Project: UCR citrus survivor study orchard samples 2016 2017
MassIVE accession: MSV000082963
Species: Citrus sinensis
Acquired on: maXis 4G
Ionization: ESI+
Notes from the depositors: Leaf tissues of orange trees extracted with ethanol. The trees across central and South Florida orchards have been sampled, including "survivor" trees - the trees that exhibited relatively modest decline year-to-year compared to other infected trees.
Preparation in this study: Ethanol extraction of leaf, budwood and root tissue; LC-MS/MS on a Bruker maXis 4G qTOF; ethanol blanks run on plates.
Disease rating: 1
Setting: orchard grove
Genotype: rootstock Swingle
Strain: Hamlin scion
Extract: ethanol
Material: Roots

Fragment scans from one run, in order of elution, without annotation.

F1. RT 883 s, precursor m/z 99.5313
98.006 124,
97.987 28,
97.029 288,
97.010 1000,
96.010 445,
92.951 32,
90.948 75,
88.022 179,
88.003 382,
87.004 460,
78.999 36,
77.998 38

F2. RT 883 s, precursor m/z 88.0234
77.999 1000

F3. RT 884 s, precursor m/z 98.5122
97.012 181,
96.009 1000,
95.012 79,
93.899 31,
90.947 75,
89.999 35,
88.987 38,
88.004 62,
87.004 727,
86.008 82,
82.997 65,
79.020 37,
79.004 37,
77.999 35

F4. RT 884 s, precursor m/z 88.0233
86.507 380,
86.006 1000,
85.519 253

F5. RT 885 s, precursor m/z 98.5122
97.010 64,
96.009 675,
95.983 29,
90.945 21,
88.005 40,
87.004 1000,
84.012 22,
82.998 21,
77.998 115,
77.002 26

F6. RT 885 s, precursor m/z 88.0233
88.024 180,
86.005 1000,
77.999 240,
77.003 186

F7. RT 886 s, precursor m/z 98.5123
97.006 29,
96.010 1000,
95.978 21,
95.010 20,
90.948 92,
88.006 44,
87.005 908,
77.998 55

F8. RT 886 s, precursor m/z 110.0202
110.020 154,
108.019 36,
106.018 33,
105.015 104,
99.948 23,
99.014 200,
98.013 46,
97.010 101,
96.010 804,
95.010 36,
90.948 28,
87.004 1000,
86.006 62,
77.999 78

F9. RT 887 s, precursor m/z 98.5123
97.012 53,
96.009 1000,
95.034 29,
95.011 101,
90.949 113,
88.006 56,
87.005 894,
86.004 34,
77.999 52

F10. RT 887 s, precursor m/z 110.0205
110.021 168,
108.018 27,
106.015 41,
105.016 83,
99.014 213,
98.014 64,
97.009 50,
96.010 981,
95.011 40,
90.947 40,
88.004 24,
87.004 1000,
86.006 67,
77.999 81

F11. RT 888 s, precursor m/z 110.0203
110.021 126,
108.020 36,
106.014 21,
105.015 115,
99.949 28,
99.013 188,
98.014 64,
97.011 37,
96.009 738,
95.012 46,
90.948 22,
87.004 1000,
86.006 65,
77.999 45

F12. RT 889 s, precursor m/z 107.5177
104.030 110,
99.866 147,
98.019 157,
97.029 194,
97.006 99,
95.011 1000,
93.013 147,
91.033 167,
88.951 63,
87.917 178,
87.005 162,
86.006 544

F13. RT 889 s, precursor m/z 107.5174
104.021 109,
98.016 332,
97.010 99,
96.011 188,
95.011 664,
89.940 109,
87.002 267,
86.007 1000,
84.015 158,
77.002 312,
75.935 84

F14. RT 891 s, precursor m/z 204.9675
204.966 314,
192.038 1000,
190.996 87,
189.054 89,
176.970 98,
172.030 282,
163.939 81,
160.008 108,
158.067 103,
156.014 114,
146.961 195,
135.950 81,
128.952 89,
114.973 79

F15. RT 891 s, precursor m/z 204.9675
204.970 202,
194.984 93,
192.038 1000,
186.953 265,
185.060 202,
181.950 111,
181.032 204,
172.025 271,
163.941 109,
160.015 308,
148.122 98,
144.981 82,
139.994 133,
131.974 196

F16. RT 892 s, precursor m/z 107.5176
104.016 225,
98.945 141,
97.952 232,
95.012 1000,
94.992 197,
87.003 359,
86.007 549,
83.044 176,
78.997 183

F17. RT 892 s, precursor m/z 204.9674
198.946 122,
193.057 203,
192.073 129,
192.041 1000,
186.960 154,
185.062 360,
181.036 196,
178.064 203,
172.027 572,
169.022 148,
160.019 601,
152.040 116,
146.961 151,
114.973 225

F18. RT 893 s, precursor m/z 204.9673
204.968 183,
199.043 69,
197.940 86,
193.059 77,
192.040 1000,
187.042 58,
186.954 194,
185.059 157,
181.950 137,
172.030 215,
169.021 87,
160.021 66,
131.977 61,
128.061 65

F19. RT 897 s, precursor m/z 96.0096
96.009 521,
94.063 78,
90.950 158,
90.926 86,
87.005 1000,
86.008 167

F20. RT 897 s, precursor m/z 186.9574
181.951 1000,
179.955 172,
163.938 381,
161.967 198,
153.956 172,
146.962 180,
145.931 198,
135.945 186,
128.948 410,
118.942 233,
117.978 247,
114.970 166,
97.970 145,
90.950 183

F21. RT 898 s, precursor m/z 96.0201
93.954 61,
91.950 70,
90.939 56,
88.951 72,
87.004 1000,
86.006 235,
74.939 64

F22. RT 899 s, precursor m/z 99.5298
98.013 27,
97.026 26,
97.010 51,
96.059 30,
96.010 886,
95.014 47,
92.944 22,
90.948 128,
88.006 44,
87.005 1000,
86.007 117,
79.019 22,
77.998 29

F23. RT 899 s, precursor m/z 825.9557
825.965 1000,
739.083 119,
730.044 119,
724.525 140,
724.244 119,
721.874 103,
715.693 99,
703.624 107,
696.972 115,
679.954 103,
581.929 189,
337.862 95,
335.922 115,
259.961 169

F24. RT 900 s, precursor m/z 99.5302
98.006 30,
97.031 30,
97.010 85,
96.010 560,
95.014 52,
90.948 112,
89.929 25,
88.024 84,
87.089 32,
87.005 1000,
86.009 71,
77.998 52

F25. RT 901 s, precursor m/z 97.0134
95.012 84,
90.947 219,
88.951 68,
87.005 1000,
86.007 39,
85.006 53,
77.998 36

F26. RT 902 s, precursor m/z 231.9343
230.090 1000,
229.088 71,
227.958 74,
226.955 79,
208.945 111,
206.976 64,
204.943 62,
202.059 90,
170.185 62,
169.061 64,
165.947 62,
148.047 104,
147.041 105,
116.056 60
